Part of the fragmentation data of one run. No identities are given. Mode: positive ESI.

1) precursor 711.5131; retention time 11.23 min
strong (>30%): 643.5295 644.5310
medium (5-30%): 339.2725 573.4831 607.4100 608.4101 645.5275
weak (<5%): 327.2291 340.2975 361.2378 361.2682 495.2397 496.2589 551.3100 663.4033 709.1654 709.5936

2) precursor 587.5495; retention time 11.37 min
strong (>30%): 587.5481
weak (<5%): 135.0850 340.3864 543.2574 585.3777

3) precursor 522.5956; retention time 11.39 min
strong (>30%): 522.5940
medium (5-30%): 270.3162
weak (<5%): 138.1315 185.1739 239.2344 256.2996 267.2666 268.2737 268.2982 269.3029 270.2702 279.0294 282.3162 284.3298 296.3309 297.3362 298.3014 356.3923 370.3640 396.3744 482.5549 520.5743

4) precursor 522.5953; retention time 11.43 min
strong (>30%): 522.5946
medium (5-30%): 270.3165
weak (<5%): 109.0995 115.9655 242.2843 258.1443 264.2474 268.2933 271.2899 284.3332 296.3321 297.3300 301.3347 326.3439 328.3540 352.3990 354.3701 380.3890 393.2237 495.8258 506.5649 520.5778

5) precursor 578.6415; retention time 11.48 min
strong (>30%): 268.2950 270.3203 300.3252 576.6442
medium (5-30%): 208.2035 239.2425 264.2649 265.2673 267.2687 284.3217 295.2978 296.3281 301.3307 324.3633 326.3857 342.3262 352.3936 356.3947 368.3509 562.5728 562.6196 576.5879

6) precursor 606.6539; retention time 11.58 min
strong (>30%): 606.6553
medium (5-30%): 267.2652 323.3285 352.3934 604.6348
weak (<5%): 132.1026 135.1125 221.0896 282.2666 282.3052 286.2725 296.3214 297.3387 298.3141 322.3454 326.3769 328.3026 328.3586 340.3909 356.3930 590.6685 591.6609

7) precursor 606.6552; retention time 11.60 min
strong (>30%): 606.6528
medium (5-30%): 296.3287 323.3321 352.3927
weak (<5%): 95.0853 263.1417 267.2657 282.2872 282.3196 284.3329 324.3343 328.3529 329.3647 338.3761 340.3957 356.3857 370.3701 520.5822 590.6356 591.5947 591.6693 604.6357

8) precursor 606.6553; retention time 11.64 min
strong (>30%): 606.6542
medium (5-30%): 284.3305 328.3548
weak (<5%): 109.1044 267.2790 282.2964 282.3225 286.3060 296.3296 297.3313 323.3212 336.3568 338.3646 352.3527 356.3925 362.2926 545.4550 590.6594 591.5946 591.6232 603.4160 604.6577

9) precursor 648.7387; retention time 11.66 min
strong (>30%): 648.7338
medium (5-30%): 286.3154 646.7206
weak (<5%): 153.0970 282.2740 283.3206 324.3293 328.3589 335.1416 341.3837 365.2101 395.4256 422.4619 482.3329 519.4653 632.6211

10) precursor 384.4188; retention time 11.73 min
strong (>30%): 254.2847 256.3007 272.2938
medium (5-30%): 198.2194 223.0886 255.2793 257.2997 273.2960 282.3177 284.3361 294.0763 300.3328 301.3250 381.4184 382.4420 384.4220

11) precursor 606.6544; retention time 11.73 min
strong (>30%): 606.6541
medium (5-30%): 282.3174 284.3319 296.3289 323.3263 328.3536 352.3936
weak (<5%): 95.0855 267.2665 268.2692 283.3151 298.3051 298.3412 300.2375 324.3588 338.3764 340.3796 354.3709 356.3845 393.2695 590.6244 604.6367

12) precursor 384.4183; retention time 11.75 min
strong (>30%): 254.2836 272.2927 300.3312 384.4165
medium (5-30%): 114.1279 157.1822 212.2339 226.2528 240.2631 255.2916 256.3036 257.3008 274.3031 282.3186 283.3151 284.3268 338.3727 382.4374

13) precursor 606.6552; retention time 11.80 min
strong (>30%): 606.6536
medium (5-30%): 267.2632 323.3293 352.3908 604.6450
weak (<5%): 141.0452 212.9899 254.2929 268.2778 270.3128 282.3161 296.3270 300.3197 310.3451 328.3576 353.3858 354.3816 356.3833 370.3756 491.5384 590.6616 591.6769

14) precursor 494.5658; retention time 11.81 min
strong (>30%): 300.3246 494.5626
medium (5-30%): 282.3252 301.3251
weak (<5%): 170.1821 174.1866 193.0071 212.2291 215.0103 226.8981 244.2524 254.2854 256.2713 258.2790 268.3026 284.3238 296.3320 324.3172 338.3647 352.3573 476.5089 492.5572

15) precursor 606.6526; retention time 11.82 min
strong (>30%): 606.6541
medium (5-30%): 267.2703 282.3176 296.3295 323.3217 590.6436 604.6489
weak (<5%): 95.0907 160.1447 282.2886 284.3335 300.3261 310.3391 328.3580 338.3728 340.3892 352.3893 352.4189 354.3689 356.3967 590.5367 603.6487

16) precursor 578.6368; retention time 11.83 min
strong (>30%): 300.3218 578.6447
medium (5-30%): 282.3102 284.3284 295.2960 301.3261 324.3637 338.3707 562.6293 576.6540
weak (<5%): 133.9793 249.1455 267.2700 268.2997 270.3136 282.2559 283.3255 296.3291 323.3248 326.3645 357.3952 576.6193

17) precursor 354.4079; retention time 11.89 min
strong (>30%): 354.4073
weak (<5%): 121.0064 136.0260 188.9773 219.0931 312.1628 352.3505

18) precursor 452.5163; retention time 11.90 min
strong (>30%): 452.5183
medium (5-30%): 132.1356 200.2317 219.0258 282.3241 284.3323 300.3240 315.1780 328.3569 329.3596 338.3648 450.5019
weak (<5%): 216.2327 257.3188 270.3154 285.3348 364.3584

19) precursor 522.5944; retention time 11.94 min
strong (>30%): 522.5939
weak (<5%): 182.1232 212.2080 239.2321 256.2982 258.2860 267.2653 268.3001 270.3145 272.2862 282.3087 284.3314 296.3404 297.0151 297.3331 323.1086 328.3544 346.1510 356.3893 487.3084 506.5647 520.5786

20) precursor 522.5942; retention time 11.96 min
strong (>30%): 522.5948
weak (<5%): 161.0937 168.1337 184.2085 213.2483 239.2377 257.3150 267.2682 268.3041 269.2931 270.3192 271.2982 271.3266 284.3229 285.2965 296.3262 340.3822 356.3816 504.5484 506.5764 519.5782 520.5752

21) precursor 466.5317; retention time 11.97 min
strong (>30%): 466.5317
medium (5-30%): 279.1633 282.3100 300.3228 317.2150 328.3605 329.3618 338.3796 356.3849 357.4063 464.4806
weak (<5%): 145.0263 165.0762 192.0793 212.2353 296.3183 297.3221 310.3276 314.3422 322.3578 337.3283 410.2354

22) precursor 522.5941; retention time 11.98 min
strong (>30%): 522.5919
weak (<5%): 109.1039 214.2520 219.0033 239.2389 256.2991 267.2691 268.2954 269.2996 270.3154 271.3193 284.3299 296.3297 311.3579 328.3560 329.3572 349.1633 356.3898 394.4375 506.5652 520.2836 520.5881

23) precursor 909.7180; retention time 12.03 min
strong (>30%): 781.5909 782.5966
medium (5-30%): 219.0631 391.1656 479.3585 501.3416 525.3537 597.4913 669.4672 695.5204 709.5038 783.5930 891.7128
weak (<5%): 290.0337 475.3777 480.3652 526.3701 533.3735 567.2751 713.4897 780.6879 784.6450

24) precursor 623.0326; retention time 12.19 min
strong (>30%): 477.9903 540.0087 558.0154 620.7010 623.0320
medium (5-30%): 125.9934 204.9746 269.9325 289.9444 311.9446 331.9541 351.9589 353.9526 373.9671 393.9717 395.9648 413.9775 415.9720 455.9856 475.9919 541.0030 559.0233

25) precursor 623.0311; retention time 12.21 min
strong (>30%): 477.9890 540.0047 558.0152 623.0311
medium (5-30%): 204.9739 269.9391 289.9434 331.9567 333.9485 351.9605 353.9532 393.9715 413.9769 415.9680 455.9858 457.9841 475.9942 478.9918 541.0121 620.7059
weak (<5%): 287.9491 391.9778

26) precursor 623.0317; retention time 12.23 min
strong (>30%): 477.9869 540.0043 623.0322
medium (5-30%): 289.9382 331.9563 351.9604 353.9559 393.9705 413.9777 415.9744 455.9868 457.9788 475.9924 541.0124 558.0143 559.0167 620.7054
weak (<5%): 269.9357 287.9471 329.9553 394.9788 476.9966

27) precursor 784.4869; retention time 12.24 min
strong (>30%): 184.0741
medium (5-30%): 146.9831 158.9612 185.0773 185.9917 207.9970 226.9515 325.2127 439.2238 784.4879
weak (<5%): 120.9677 167.9815 242.9447 323.2087 437.2141 504.2439 505.2513 506.2538 577.5151 599.4828 741.4563 782.4874

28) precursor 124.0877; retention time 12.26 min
strong (>30%): 124.0898
medium (5-30%): 106.0685 107.0615
weak (<5%): 96.0796 98.0751 108.0550 122.0944

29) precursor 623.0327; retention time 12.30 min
strong (>30%): 477.9898 540.0055 623.0335
medium (5-30%): 269.9324 289.9441 291.9344 331.9505 333.9477 351.9605 353.9577 393.9688 413.9769 415.9718 455.9888 475.9953 541.0087 558.0161 620.7043
weak (<5%): 226.9503 290.9290 416.9615 478.9870

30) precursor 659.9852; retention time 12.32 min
strong (>30%): 208.2063 502.4982
medium (5-30%): 121.0999 206.1931 209.2073 234.2234 236.2409 336.3250 337.3297 500.4796 501.4846 503.5052 520.5107 521.5095
weak (<5%): 123.1176 184.8907 191.1764 207.1981 226.9516 312.3212 384.9185 504.4991

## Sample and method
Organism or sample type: Trachymyrmex septentrionalis
Mass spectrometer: maXis
This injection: method: C18 reverse phase, ESI positive, maXis Q-TOF; material: ants; extract: dichloromethane-methanol 2:1
Data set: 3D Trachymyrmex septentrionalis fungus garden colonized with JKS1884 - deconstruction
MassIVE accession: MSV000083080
